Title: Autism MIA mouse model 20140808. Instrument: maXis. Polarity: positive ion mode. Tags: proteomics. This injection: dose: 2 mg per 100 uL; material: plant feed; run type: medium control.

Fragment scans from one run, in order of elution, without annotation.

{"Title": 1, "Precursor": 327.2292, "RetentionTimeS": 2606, "mz_array": [161.2100, 163.1552, 247.2482, 281.2667, 290.0402, 312.1379, 323.8990, 324.2212, 325.0920, 325.2355, 325.2805, 327.2282], "intensity_array": [7, 7, 6, 5, 7, 7, 3, 8, 8, 9, 18, 100]}

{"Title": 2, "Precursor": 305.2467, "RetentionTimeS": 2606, "mz_array": [91.0529, 92.0635, 203.0205, 212.2396, 256.0571, 274.1243, 277.0331, 277.1722, 277.8813, 303.1447, 303.2140, 305.2449], "intensity_array": [20, 25, 13, 50, 17, 11, 11, 21, 20, 18, 17, 100]}

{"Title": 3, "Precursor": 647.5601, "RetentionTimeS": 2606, "mz_array": [201.1065, 231.1440, 249.1125, 264.2707, 342.1469, 350.3667, 371.1726, 373.7598, 387.1826, 544.5048, 545.3823, 558.3538, 562.1047, 564.3799, 580.4253, 581.3323, 588.1850, 600.3840, 603.7172, 641.9434, 644.5178, 644.5930, 645.3716, 645.4875, 645.5532, 645.5938, 645.9153, 647.5543], "intensity_array": [15, 11, 13, 20, 13, 12, 14, 20, 15, 12, 11, 15, 11, 11, 13, 16, 11, 13, 14, 15, 14, 32, 14, 88, 22, 28, 16, 100]}

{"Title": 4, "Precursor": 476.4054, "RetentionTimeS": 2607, "mz_array": [116.0576, 121.0138, 130.1698, 134.9950, 137.0386, 153.0003, 161.1014, 171.0127, 174.1128, 205.1060, 218.1097, 221.0984, 272.0110, 283.2248, 391.3113, 401.2325, 403.2150, 408.3876, 433.3980, 438.2311, 473.1031, 473.3106, 473.4085, 474.1028, 474.3150, 474.3583, 474.8075, 476.4042], "intensity_array": [48, 43, 46, 52, 45, 75, 48, 100, 39, 44, 40, 56, 57, 57, 64, 49, 41, 45, 44, 40, 95, 60, 40, 94, 42, 47, 48, 46]}

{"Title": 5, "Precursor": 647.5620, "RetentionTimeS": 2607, "mz_array": [116.0540, 172.1110, 183.0078, 184.9529, 222.0756, 232.9833, 239.9165, 252.2650, 264.2693, 277.1095, 363.3213, 368.2054, 371.1653, 427.3083, 447.3173, 543.9484, 554.0658, 577.5017, 580.3443, 580.4264, 630.6099, 640.9414, 644.5923, 645.3613, 645.4883, 645.5960, 646.0302, 647.5602], "intensity_array": [15, 20, 16, 15, 15, 24, 20, 16, 24, 17, 15, 16, 18, 15, 21, 15, 16, 15, 15, 16, 23, 18, 35, 20, 100, 29, 16, 74]}

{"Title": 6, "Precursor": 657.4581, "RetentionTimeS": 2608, "mz_array": [124.0331, 155.1443, 173.1537, 197.1241, 214.1537, 218.0922, 231.1956, 233.1807, 273.1901, 327.2335, 354.2234, 371.1678, 373.2125, 377.2443, 380.2635, 385.2247, 387.0068, 462.9915, 545.4432, 549.3987, 561.6290, 587.5370, 589.4720, 653.5765, 654.4786, 655.3102, 655.4408, 657.4547], "intensity_array": [10, 9, 13, 10, 15, 10, 9, 13, 21, 20, 15, 11, 13, 12, 10, 10, 10, 9, 11, 10, 9, 11, 11, 10, 9, 10, 19, 100]}

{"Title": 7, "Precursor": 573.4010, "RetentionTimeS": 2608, "mz_array": [104.1073, 162.0268, 166.1029, 233.0761, 279.1661, 289.0961, 311.2884, 327.2173, 367.1718, 371.1609, 372.1694, 390.1748, 401.1930, 431.2809, 440.1558, 453.2429, 507.3802, 509.1619, 531.3701, 535.4052, 570.4542, 570.5363, 570.8295, 571.3589, 571.4108, 571.4639, 571.5425, 573.3964], "intensity_array": [16, 12, 13, 15, 18, 13, 12, 16, 12, 24, 13, 15, 14, 17, 14, 14, 13, 13, 13, 13, 13, 24, 21, 24, 14, 13, 13, 100]}

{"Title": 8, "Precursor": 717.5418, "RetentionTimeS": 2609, "mz_array": [133.0839, 231.0958, 267.2788, 280.2772, 281.0069, 283.0196, 301.2123, 317.2090, 371.1615, 372.1623, 397.2702, 400.7868, 429.2306, 439.2647, 461.2964, 463.3169, 579.2956, 617.4147, 631.4600, 647.5629, 648.4643, 648.5684, 710.2233, 713.5433, 714.5366, 715.5135, 715.5692, 717.5377], "intensity_array": [33, 30, 28, 34, 32, 30, 35, 28, 71, 53, 65, 29, 29, 33, 40, 32, 28, 31, 30, 70, 31, 52, 28, 30, 30, 100, 35, 80]}

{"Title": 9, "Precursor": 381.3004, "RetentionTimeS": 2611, "mz_array": [84.8792, 140.1529, 185.0015, 191.8155, 251.0911, 283.0342, 286.0369, 287.9608, 292.1612, 300.2222, 316.1816, 321.3305, 322.2296, 327.2546, 335.2254, 341.1692, 361.1823, 379.1317, 379.2631, 379.2763, 379.2911, 379.3369, 379.6857, 381.2975], "intensity_array": [24, 14, 23, 12, 14, 30, 22, 15, 34, 30, 24, 30, 32, 29, 32, 16, 20, 25, 21, 24, 29, 22, 10, 100]}

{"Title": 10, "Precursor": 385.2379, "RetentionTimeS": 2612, "mz_array": [137.1273, 156.9905, 159.0783, 172.1241, 195.0966, 212.2661, 233.7582, 243.0166, 277.1726, 287.1213, 296.9918, 306.0853, 317.2119, 362.0866, 367.1530, 380.7215, 382.2638, 382.3999, 383.2210, 383.2731, 385.2354], "intensity_array": [12, 8, 10, 14, 6, 9, 7, 10, 9, 12, 10, 10, 12, 8, 10, 10, 9, 6, 6, 17, 100]}

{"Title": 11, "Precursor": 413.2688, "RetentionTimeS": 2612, "mz_array": [130.1133, 180.1776, 189.0107, 190.0266, 201.0249, 206.0844, 217.7694, 251.2426, 257.1146, 311.1447, 319.3160, 371.1644, 371.2108, 372.1931, 374.1680, 396.3833, 411.2025, 411.2999, 411.3477], "intensity_array": [30, 18, 18, 24, 23, 15, 14, 23, 26, 23, 17, 100, 18, 27, 29, 19, 22, 78, 14]}

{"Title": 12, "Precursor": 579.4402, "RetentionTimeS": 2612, "mz_array": [144.9953, 166.0517, 195.1013, 211.0941, 226.9512, 241.0579, 311.2921, 326.3129, 353.1949, 362.1585, 369.7873, 372.1701, 381.2573, 398.3896, 409.2125, 423.1784, 423.3543, 509.3507, 535.4101, 536.4047, 576.3806, 576.4162, 576.8962, 577.3156, 577.3701, 577.4434, 577.8749, 579.4425], "intensity_array": [20, 22, 29, 29, 19, 31, 21, 27, 25, 19, 22, 20, 22, 22, 26, 26, 31, 20, 31, 19, 47, 41, 31, 19, 38, 20, 29, 100]}

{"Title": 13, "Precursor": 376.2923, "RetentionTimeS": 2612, "mz_array": [157.0528, 185.1532, 207.7696, 262.1692, 281.2578, 311.1237, 313.8097, 322.2120, 322.2656, 328.2271, 329.1863, 333.2549, 334.2687, 339.1922, 341.8789, 358.2252, 373.2222, 374.1719, 376.2938], "intensity_array": [49, 37, 35, 41, 27, 50, 16, 49, 20, 34, 32, 35, 63, 40, 35, 48, 22, 23, 100]}

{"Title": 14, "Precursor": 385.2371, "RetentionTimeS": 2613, "mz_array": [141.9531, 172.0304, 235.9836, 253.1127, 266.1325, 275.0873, 296.3275, 311.1450, 316.8474, 354.2014, 371.1773, 382.3069, 382.4067, 383.1824, 383.2174, 383.2571, 383.2867, 383.3058, 383.3245, 385.2345], "intensity_array": [12, 14, 5, 3, 17, 12, 14, 7, 4, 5, 8, 9, 12, 9, 12, 18, 11, 7, 9, 100]}

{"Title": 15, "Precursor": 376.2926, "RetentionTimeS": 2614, "mz_array": [128.9793, 141.0848, 177.0914, 196.1734, 260.0900, 296.9509, 328.2418, 333.1536, 335.1605, 337.1735, 373.1572, 373.2418, 374.3114, 376.2932], "intensity_array": [41, 58, 51, 27, 36, 41, 46, 78, 53, 39, 21, 37, 52, 100]}

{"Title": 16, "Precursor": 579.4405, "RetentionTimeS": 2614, "mz_array": [141.9768, 162.1334, 170.1053, 172.1139, 177.0412, 238.1242, 260.9825, 311.3040, 344.2590, 371.1582, 372.1666, 446.4099, 447.2970, 487.4968, 508.4000, 510.4245, 552.8781, 557.4003, 560.0660, 576.3784, 576.5470, 576.6425, 576.8622, 577.3115, 577.3759, 577.4396, 577.5320, 577.5695], "intensity_array": [36, 44, 38, 40, 42, 38, 38, 57, 38, 41, 37, 35, 35, 38, 35, 35, 38, 54, 35, 35, 40, 40, 41, 50, 100, 62, 44, 38]}

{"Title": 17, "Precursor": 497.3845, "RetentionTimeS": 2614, "mz_array": [65.0435, 145.0192, 146.1226, 169.0768, 218.0776, 219.1569, 224.7453, 227.0231, 252.1166, 253.1187, 278.9867, 279.2323, 316.1889, 327.2260, 372.2645, 374.2564, 399.7205, 429.3089, 453.3759, 457.1512, 462.0035, 467.4875, 474.9785, 475.4000, 491.9813, 495.2469, 495.3120, 497.3830], "intensity_array": [10, 6, 7, 8, 8, 5, 6, 6, 7, 5, 7, 6, 7, 6, 8, 5, 7, 6, 6, 5, 7, 5, 5, 6, 6, 5, 12, 100]}

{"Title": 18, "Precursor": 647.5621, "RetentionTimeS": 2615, "mz_array": [87.9689, 123.0097, 181.1560, 203.0689, 214.1363, 247.1640, 264.2719, 283.1180, 286.3432, 319.7390, 345.1116, 361.3337, 367.1567, 389.1894, 416.2593, 447.2922, 526.7653, 578.4869, 614.6255, 630.6104, 642.0902, 643.3911, 643.6586, 645.4373, 645.4922, 645.5468, 645.5988, 647.5531], "intensity_array": [18, 14, 14, 17, 14, 24, 25, 13, 26, 14, 13, 14, 19, 15, 17, 14, 16, 17, 14, 14, 15, 14, 16, 17, 100, 33, 21, 53]}

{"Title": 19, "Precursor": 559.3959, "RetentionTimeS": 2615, "mz_array": [73.8812, 103.0729, 149.1365, 158.9604, 158.9779, 161.1268, 205.1204, 216.9864, 219.0921, 275.0342, 330.9098, 333.2512, 337.2133, 390.7448, 441.3139, 463.3426, 467.3069, 481.3064, 491.1215, 491.9196, 522.4012, 555.8464, 556.3878, 556.4841, 557.3411, 557.4369, 557.5311, 559.3926], "intensity_array": [19, 19, 18, 14, 25, 16, 20, 17, 21, 15, 15, 18, 17, 17, 13, 15, 20, 16, 18, 21, 13, 26, 21, 19, 16, 100, 19, 91]}

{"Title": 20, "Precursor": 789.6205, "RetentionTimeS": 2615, "mz_array": [130.1572, 146.9827, 147.1032, 161.1192, 163.1046, 184.0736, 185.0743, 198.9807, 304.1536, 371.1594, 393.2769, 507.3811, 526.3865, 544.4775, 580.5457, 602.5797, 608.4381, 657.4200, 719.5457, 785.5793, 785.6649, 786.5881, 786.6499, 787.0306, 787.5270, 787.5904, 787.6347, 789.6132], "intensity_array": [9, 9, 11, 9, 10, 100, 20, 9, 9, 16, 11, 9, 9, 9, 12, 9, 11, 10, 11, 28, 11, 31, 12, 11, 16, 25, 12, 28]}

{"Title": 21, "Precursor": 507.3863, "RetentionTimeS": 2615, "mz_array": [126.0593, 147.1201, 148.1327, 175.1433, 196.0060, 221.2317, 229.0835, 232.1735, 335.2002, 337.1329, 371.1573, 372.1717, 382.4309, 390.1788, 417.3760, 437.3285, 439.1533, 440.1510, 442.6812, 463.8008, 470.3560, 471.1155, 504.3756, 504.4561, 504.8135, 505.2828, 505.3538, 505.5914], "intensity_array": [49, 53, 61, 51, 40, 43, 43, 46, 49, 59, 100, 100, 33, 44, 44, 45, 88, 45, 49, 34, 51, 69, 38, 68, 73, 39, 64, 46]}

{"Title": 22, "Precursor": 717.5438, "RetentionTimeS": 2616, "mz_array": [121.8761, 191.1740, 200.1176, 246.1172, 262.1784, 284.1593, 336.2200, 347.1763, 354.2284, 371.1635, 397.2738, 397.3217, 417.7493, 423.2758, 440.3326, 443.7022, 449.2918, 452.3620, 533.4274, 580.4107, 589.5043, 599.5117, 647.5564, 648.5447, 671.4548, 714.5083, 715.5133, 717.5405], "intensity_array": [29, 22, 28, 24, 21, 28, 25, 37, 21, 37, 26, 24, 24, 24, 21, 21, 21, 22, 26, 24, 22, 23, 44, 38, 23, 26, 100, 84]}

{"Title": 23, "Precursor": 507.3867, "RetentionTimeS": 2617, "mz_array": [193.1094, 197.0820, 203.0686, 243.2177, 254.0431, 256.2671, 261.1778, 291.1555, 305.1251, 327.2363, 349.1651, 371.1642, 372.1676, 373.1689, 374.2212, 403.2428, 408.1985, 413.2330, 437.1282, 438.2767, 439.1505, 440.1566, 504.2677, 504.3168, 504.8217, 505.3199, 505.3878, 505.4299], "intensity_array": [33, 27, 28, 30, 26, 20, 22, 17, 21, 28, 25, 100, 47, 20, 15, 18, 26, 19, 16, 27, 41, 56, 27, 23, 19, 49, 30, 17]}

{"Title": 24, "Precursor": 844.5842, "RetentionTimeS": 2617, "mz_array": [145.1219, 258.1171, 275.7732, 279.2289, 344.2285, 371.1650, 372.1656, 384.9549, 389.2045, 402.2489, 440.8120, 511.8351, 610.7452, 629.4565, 658.5733, 705.5814, 722.1292, 728.6055, 789.5583, 807.5303, 808.4406, 841.5735, 841.6392, 841.7753, 842.4680, 842.5560, 842.6859, 844.5771], "intensity_array": [51, 63, 41, 46, 50, 56, 40, 43, 64, 55, 41, 49, 52, 46, 51, 52, 41, 51, 72, 42, 47, 52, 83, 41, 56, 43, 41, 100]}

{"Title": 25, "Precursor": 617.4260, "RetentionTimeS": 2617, "mz_array": [146.9874, 149.1341, 189.0380, 267.1748, 294.3139, 335.2111, 378.0290, 403.2314, 475.3427, 482.4067, 506.6743, 574.3802, 575.2863, 577.4015, 581.3560, 583.8427, 604.6028, 612.8517, 613.4289, 614.3594, 614.4332, 614.5482, 614.7341, 614.9758, 615.3918, 615.4396, 615.5839, 617.4232], "intensity_array": [5, 5, 5, 6, 5, 6, 5, 6, 5, 5, 8, 5, 5, 5, 5, 5, 5, 12, 6, 5, 9, 5, 7, 7, 10, 13, 10, 100]}

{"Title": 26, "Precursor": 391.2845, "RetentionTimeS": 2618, "mz_array": [110.0820, 134.0927, 181.0837, 223.1469, 238.2896, 319.2235, 322.2513, 327.2250, 331.1921, 331.2572, 333.1677, 349.0616, 349.1471, 386.9835, 387.7742, 388.3737, 388.7501, 389.1031, 389.2062, 389.3128, 389.3856, 389.4563, 391.2821], "intensity_array": [4, 16, 17, 12, 10, 12, 11, 20, 15, 18, 11, 11, 17, 4, 6, 3, 4, 13, 24, 16, 8, 15, 100]}

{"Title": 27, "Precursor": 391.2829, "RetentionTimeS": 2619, "mz_array": [114.8510, 134.0909, 134.1093, 149.0346, 174.1314, 207.1395, 247.2236, 296.2588, 299.0623, 299.1587, 308.2432, 312.3318, 323.2555, 327.2306, 329.3633, 331.2719, 366.1439, 376.8777, 389.2171, 389.2524, 391.2822], "intensity_array": [6, 7, 29, 8, 13, 22, 15, 16, 13, 21, 5, 12, 17, 38, 16, 23, 12, 3, 15, 5, 100]}

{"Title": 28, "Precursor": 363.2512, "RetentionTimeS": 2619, "mz_array": [108.0459, 108.0920, 123.8959, 158.9630, 185.1127, 187.1369, 233.2538, 263.1299, 268.2880, 277.1693, 295.1814, 301.2988, 305.1570, 305.2370, 333.1207, 345.2485, 352.2537, 359.7968, 360.2346, 360.7180, 361.1406, 361.2697, 361.3264, 363.2482], "intensity_array": [44, 6, 18, 18, 23, 18, 21, 26, 12, 21, 23, 32, 22, 11, 12, 14, 5, 6, 13, 15, 23, 16, 12, 100]}

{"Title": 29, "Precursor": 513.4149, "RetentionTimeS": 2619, "mz_array": [78.0729, 123.0760, 186.0908, 201.1153, 216.1403, 217.1359, 286.2929, 363.3178, 371.0545, 393.7545, 409.2167, 413.2708, 415.3106, 435.1893, 442.3175, 444.3109, 446.3633, 465.5418, 471.1071, 473.3763, 495.5394, 510.3568, 510.4827, 511.1704, 511.2604, 511.3580, 511.3998, 513.4159], "intensity_array": [17, 21, 22, 25, 25, 22, 20, 30, 18, 18, 20, 20, 30, 22, 16, 26, 25, 15, 24, 18, 27, 26, 20, 23, 19, 30, 16, 100]}

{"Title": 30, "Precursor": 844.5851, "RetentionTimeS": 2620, "mz_array": [268.1121, 283.0150, 339.1483, 363.9170, 371.1642, 372.1612, 372.8727, 429.0908, 462.3159, 506.3344, 507.1223, 545.3554, 557.1277, 587.3807, 590.3925, 642.4434, 677.4766, 707.9041, 781.2083, 787.5362, 808.0239, 836.4536, 840.7907, 841.5818, 841.8087, 842.5613, 842.6052, 844.5926], "intensity_array": [24, 29, 22, 28, 100, 49, 23, 27, 34, 25, 30, 24, 27, 23, 37, 22, 34, 25, 29, 25, 25, 25, 22, 52, 24, 27, 31, 88]}

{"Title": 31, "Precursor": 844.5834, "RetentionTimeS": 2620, "mz_array": [184.0747, 226.9540, 283.0144, 294.9453, 371.1617, 371.9778, 372.1774, 417.2578, 439.1560, 461.2809, 586.3728, 600.3842, 606.5551, 659.7176, 735.7800, 757.6609, 780.5520, 782.5474, 808.0001, 836.6422, 841.5574, 841.6284, 841.7117, 841.8058, 841.9516, 842.5572, 842.9189, 844.5853], "intensity_array": [41, 31, 31, 39, 62, 33, 38, 29, 31, 30, 43, 40, 28, 30, 32, 36, 34, 29, 31, 42, 65, 31, 28, 30, 30, 46, 45, 100]}

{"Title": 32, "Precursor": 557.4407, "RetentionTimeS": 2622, "mz_array": [147.9775, 180.9896, 246.1451, 282.0843, 283.1107, 285.0215, 289.1463, 309.1404, 315.1846, 337.2308, 341.2715, 417.0786, 471.3390, 508.5687, 512.3163, 517.4342, 525.2953, 538.2521, 542.3714, 552.8015, 553.8822, 554.3674, 554.8422, 555.3436, 555.3781, 555.4220, 555.8547, 557.4380], "intensity_array": [11, 12, 11, 10, 10, 11, 15, 14, 12, 14, 10, 12, 16, 12, 14, 12, 13, 10, 10, 10, 14, 12, 17, 21, 19, 25, 15, 100]}

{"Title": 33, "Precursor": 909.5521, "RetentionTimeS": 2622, "mz_array": [115.0746, 146.1155, 147.1125, 162.1430, 269.0110, 282.0041, 282.8430, 283.0158, 288.9951, 510.3419, 519.6943, 579.3279, 629.5110, 646.3293, 668.5071, 734.9539, 770.8480, 777.5469, 838.6904, 838.7561, 857.2587, 872.5899, 886.9548, 904.7184, 905.7405, 906.7297, 907.5284, 907.8680], "intensity_array": [21, 23, 20, 18, 19, 20, 25, 100, 18, 22, 18, 20, 17, 21, 25, 28, 20, 18, 23, 18, 24, 28, 27, 26, 19, 32, 62, 19]}

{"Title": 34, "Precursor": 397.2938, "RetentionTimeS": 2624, "mz_array": [134.0930, 184.0693, 193.0349, 223.9734, 230.2468, 238.2525, 259.0575, 264.2663, 265.2663, 301.1671, 304.1324, 314.7508, 327.2266, 328.2273, 329.2472, 353.2169, 375.1801, 377.3058, 379.3168, 379.3678, 382.9324, 394.2158, 394.3455, 395.1404, 395.2004, 395.2827, 395.3285, 397.2932], "intensity_array": [22, 23, 20, 11, 17, 16, 19, 19, 12, 14, 15, 22, 45, 27, 16, 19, 20, 15, 16, 15, 14, 14, 13, 15, 16, 15, 36, 100]}

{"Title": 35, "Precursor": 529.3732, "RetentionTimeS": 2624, "mz_array": [49.9352, 124.0884, 215.1064, 226.9449, 294.8940, 327.2205, 328.2483, 331.1591, 353.1645, 383.8943, 388.2087, 395.2092, 396.1571, 417.4812, 437.2241, 459.2753, 461.2167, 465.3694, 478.4173, 483.3601, 487.3244, 492.3427, 499.3180, 526.3630, 526.4022, 527.3395, 527.4081, 529.3712], "intensity_array": [16, 15, 14, 19, 15, 18, 16, 21, 18, 16, 18, 20, 13, 20, 13, 15, 23, 15, 14, 14, 19, 16, 18, 18, 30, 21, 15, 100]}

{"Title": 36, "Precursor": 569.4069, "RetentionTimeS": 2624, "mz_array": [115.9897, 137.0589, 138.0650, 158.9602, 162.2115, 185.1316, 226.9492, 261.2293, 294.9281, 311.2952, 321.0773, 322.8689, 401.2007, 413.3383, 417.3715, 438.3227, 500.3808, 502.2066, 503.2233, 505.4835, 526.8515, 549.5241, 566.8964, 567.2991, 567.4459, 567.6686, 567.8914, 569.4000], "intensity_array": [18, 29, 20, 22, 20, 13, 16, 20, 12, 12, 13, 14, 13, 12, 14, 12, 13, 16, 17, 15, 15, 14, 16, 12, 13, 14, 14, 100]}

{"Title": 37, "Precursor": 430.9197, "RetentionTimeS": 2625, "mz_array": [158.9602, 173.0777, 216.1402, 226.9542, 227.9618, 244.0156, 289.2143, 294.9407, 311.2987, 321.2947, 323.1942, 327.2300, 355.2233, 361.0725, 371.1676, 375.2263, 390.2115, 395.3697, 406.3483, 415.3099, 426.3752, 427.3039, 427.3409, 429.2295, 429.2361, 429.2524, 429.3182, 429.3620], "intensity_array": [23, 20, 30, 100, 19, 18, 23, 28, 36, 20, 19, 31, 23, 29, 24, 28, 19, 27, 16, 29, 21, 21, 18, 26, 21, 35, 48, 27]}

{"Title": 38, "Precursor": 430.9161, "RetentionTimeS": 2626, "mz_array": [84.0256, 131.0359, 141.0325, 147.1320, 158.9615, 193.0901, 218.1244, 219.0595, 226.9496, 227.0738, 227.9588, 231.1228, 242.9170, 286.2218, 332.1552, 351.2123, 362.9240, 362.9685, 365.1468, 371.2301, 375.3226, 377.2208, 405.3515, 411.3915, 428.3181, 428.3534, 429.3000, 429.3579], "intensity_array": [17, 19, 25, 22, 15, 24, 24, 15, 100, 18, 40, 19, 14, 14, 9, 17, 13, 18, 15, 16, 22, 17, 16, 11, 22, 18, 17, 15]}

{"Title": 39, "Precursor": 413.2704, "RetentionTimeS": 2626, "mz_array": [204.0846, 243.0968, 275.1131, 302.1482, 324.3394, 336.8259, 371.1615, 372.1655, 372.6724, 373.1694, 377.1783, 389.1694, 390.9724, 393.3317, 410.2510, 411.1898, 411.2423, 411.3068, 411.3431, 413.2684], "intensity_array": [14, 17, 14, 17, 17, 17, 100, 54, 6, 12, 17, 14, 23, 20, 19, 18, 18, 13, 14, 95]}

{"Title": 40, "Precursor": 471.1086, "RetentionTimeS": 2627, "mz_array": [116.0583, 121.0236, 126.1241, 137.0042, 153.0038, 159.1108, 172.1200, 173.1380, 197.9824, 210.0722, 239.1145, 265.9645, 286.0370, 286.0672, 288.0386, 325.2680, 363.7270, 386.1699, 405.2828, 434.3387, 450.0093, 461.3751, 466.1895, 468.3048, 468.3651, 469.3262, 469.3873, 471.1072], "intensity_array": [18, 14, 20, 20, 36, 15, 20, 14, 13, 18, 23, 14, 18, 12, 17, 16, 19, 17, 12, 16, 19, 18, 12, 15, 18, 32, 100, 69]}

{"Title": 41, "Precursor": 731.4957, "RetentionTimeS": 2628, "mz_array": [184.0721, 231.1381, 281.0335, 286.9931, 339.1993, 356.0787, 379.1783, 387.2299, 449.2278, 455.3498, 457.2404, 461.1957, 463.2953, 551.3170, 559.4816, 571.8611, 573.4508, 631.4099, 643.4212, 682.9173, 686.4250, 686.4644, 687.4520, 715.5134, 718.2442, 727.9836, 728.6405, 729.5302], "intensity_array": [62, 93, 62, 70, 61, 63, 65, 62, 68, 70, 62, 61, 76, 66, 72, 99, 65, 66, 63, 69, 82, 66, 75, 68, 75, 63, 69, 100]}

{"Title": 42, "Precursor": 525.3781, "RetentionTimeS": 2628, "mz_array": [154.9660, 177.1123, 201.0558, 202.1261, 280.0441, 291.2305, 298.3470, 327.2223, 333.3019, 371.1623, 396.3197, 429.2923, 439.1729, 455.1291, 457.1213, 459.2927, 467.5347, 468.2402, 473.1855, 483.3906, 489.3246, 503.4468, 522.5826, 522.9012, 523.3698, 523.4881, 523.5928, 525.3710], "intensity_array": [10, 12, 11, 17, 14, 13, 18, 13, 9, 13, 10, 15, 14, 10, 10, 15, 10, 8, 11, 14, 18, 12, 15, 14, 24, 14, 9, 100]}

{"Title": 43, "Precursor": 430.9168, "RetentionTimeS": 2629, "mz_array": [135.0434, 158.9758, 161.0153, 174.0180, 183.1876, 199.1675, 203.1222, 225.2638, 226.9518, 227.0255, 227.2383, 241.1220, 257.1846, 311.2919, 312.3061, 334.2314, 365.2982, 387.2838, 390.2289, 392.1289, 396.3663, 428.3078, 429.0482, 429.1512, 429.3160, 429.3449], "intensity_array": [28, 24, 20, 19, 19, 20, 20, 16, 100, 4, 15, 13, 26, 24, 35, 11, 34, 16, 19, 20, 20, 32, 7, 26, 21, 15]}

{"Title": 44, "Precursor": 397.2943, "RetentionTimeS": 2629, "mz_array": [134.0905, 135.1058, 160.2062, 160.8059, 162.0821, 167.0574, 168.0667, 173.0800, 184.0717, 193.0926, 197.0260, 199.0833, 252.8017, 264.2691, 278.7369, 290.2362, 323.1436, 327.2251, 328.2261, 351.7599, 358.1639, 379.3104, 385.2628, 392.8697, 394.2981, 394.3487, 395.3495, 397.2918], "intensity_array": [19, 17, 17, 18, 17, 16, 14, 15, 17, 21, 15, 14, 15, 17, 19, 16, 17, 33, 14, 14, 13, 29, 13, 13, 14, 29, 32, 100]}

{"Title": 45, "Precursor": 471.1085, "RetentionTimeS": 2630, "mz_array": [107.0705, 116.0606, 121.0102, 129.9859, 153.0010, 156.1390, 172.1143, 185.0877, 239.1209, 253.7608, 265.9587, 270.0296, 431.1313, 453.2969, 454.4028, 464.7768, 467.8090, 468.3727, 468.4243, 469.2598, 469.3176, 469.3856, 471.1037], "intensity_array": [14, 26, 15, 15, 10, 16, 40, 12, 13, 12, 15, 17, 16, 11, 12, 15, 14, 13, 12, 8, 24, 62, 100]}

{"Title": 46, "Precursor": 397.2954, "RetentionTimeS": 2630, "mz_array": [134.0951, 135.0087, 184.0717, 196.1225, 291.0568, 299.2713, 301.3255, 325.2135, 327.2244, 329.2265, 351.0031, 353.2350, 355.1478, 357.1447, 366.4282, 369.1669, 379.3155, 380.2859, 380.3170, 381.3455, 394.2112, 394.3577, 394.8038, 394.8829, 395.2070, 395.3516, 395.4482, 397.2938], "intensity_array": [18, 21, 25, 12, 27, 31, 22, 17, 21, 26, 14, 17, 17, 20, 19, 22, 17, 15, 21, 15, 15, 12, 17, 8, 39, 44, 4, 100]}

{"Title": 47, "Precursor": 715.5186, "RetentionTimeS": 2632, "mz_array": [133.0632, 171.1052, 265.9731, 281.0100, 295.7041, 309.1548, 316.8751, 320.2297, 342.6917, 359.2420, 365.2191, 371.1653, 374.7296, 418.2579, 466.3096, 496.8235, 497.3424, 507.1530, 554.3465, 582.3918, 619.9967, 644.1264, 647.5675, 648.5676, 651.4474, 679.4183, 712.5358, 715.5153], "intensity_array": [35, 36, 38, 39, 43, 38, 50, 39, 37, 50, 37, 65, 45, 39, 42, 36, 37, 43, 47, 40, 36, 41, 37, 52, 38, 50, 57, 100]}

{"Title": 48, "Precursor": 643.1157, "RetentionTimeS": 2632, "mz_array": [139.0108, 158.9678, 198.9686, 226.9430, 275.1198, 275.7502, 289.2482, 324.8698, 327.2294, 371.1601, 374.1830, 402.2532, 418.2864, 437.1996, 439.1441, 471.6981, 506.3516, 517.3444, 573.3719, 579.3167, 580.3297, 639.4012, 640.4069, 640.6336, 640.9556, 641.1325, 641.4079, 641.4783], "intensity_array": [36, 41, 42, 100, 57, 40, 40, 40, 35, 95, 40, 38, 34, 47, 34, 44, 34, 38, 42, 45, 35, 67, 56, 34, 37, 38, 41, 77]}

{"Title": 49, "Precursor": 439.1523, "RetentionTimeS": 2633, "mz_array": [121.0760, 148.0599, 149.0441, 186.1285, 198.9966, 202.1175, 233.2048, 344.3357, 363.8519, 368.1745, 369.3050, 371.1641, 372.1635, 373.0295, 373.1654, 374.1713, 377.0431, 389.1858, 390.1587, 399.2509, 400.1814, 401.7107, 413.1927, 437.1658, 437.2361, 437.3375, 437.3654, 439.1517], "intensity_array": [7, 10, 10, 12, 7, 9, 10, 8, 7, 9, 7, 100, 16, 11, 11, 7, 13, 9, 12, 10, 10, 12, 9, 13, 32, 26, 9, 28]}

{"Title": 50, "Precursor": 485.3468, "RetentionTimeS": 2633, "mz_array": [116.1246, 121.1110, 129.9861, 163.8954, 164.7980, 167.0191, 226.9509, 261.1328, 267.0932, 275.2021, 276.1764, 281.9275, 314.0841, 344.1548, 352.8916, 371.7744, 437.2365, 439.3268, 440.2193, 451.3728, 452.3114, 460.1921, 482.3056, 482.3667, 482.8124, 483.2676, 483.3405, 485.3451], "intensity_array": [15, 14, 24, 7, 9, 20, 16, 12, 8, 12, 17, 16, 17, 9, 18, 11, 14, 12, 16, 25, 14, 13, 17, 16, 15, 13, 11, 100]}

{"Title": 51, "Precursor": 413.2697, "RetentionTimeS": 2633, "mz_array": [207.2250, 212.0282, 212.2368, 241.1285, 243.0007, 246.0237, 274.8129, 299.1719, 300.2600, 301.1325, 312.0219, 313.2845, 365.9225, 371.1621, 372.1598, 372.6685, 373.1525, 373.9482, 374.1752, 389.1681, 390.9606, 391.0392, 391.1572, 391.1887, 409.6787, 411.3068, 411.3350, 413.2757], "intensity_array": [21, 10, 29, 17, 14, 9, 13, 23, 10, 21, 19, 9, 7, 100, 56, 8, 26, 16, 13, 21, 10, 9, 19, 21, 11, 37, 16, 51]}
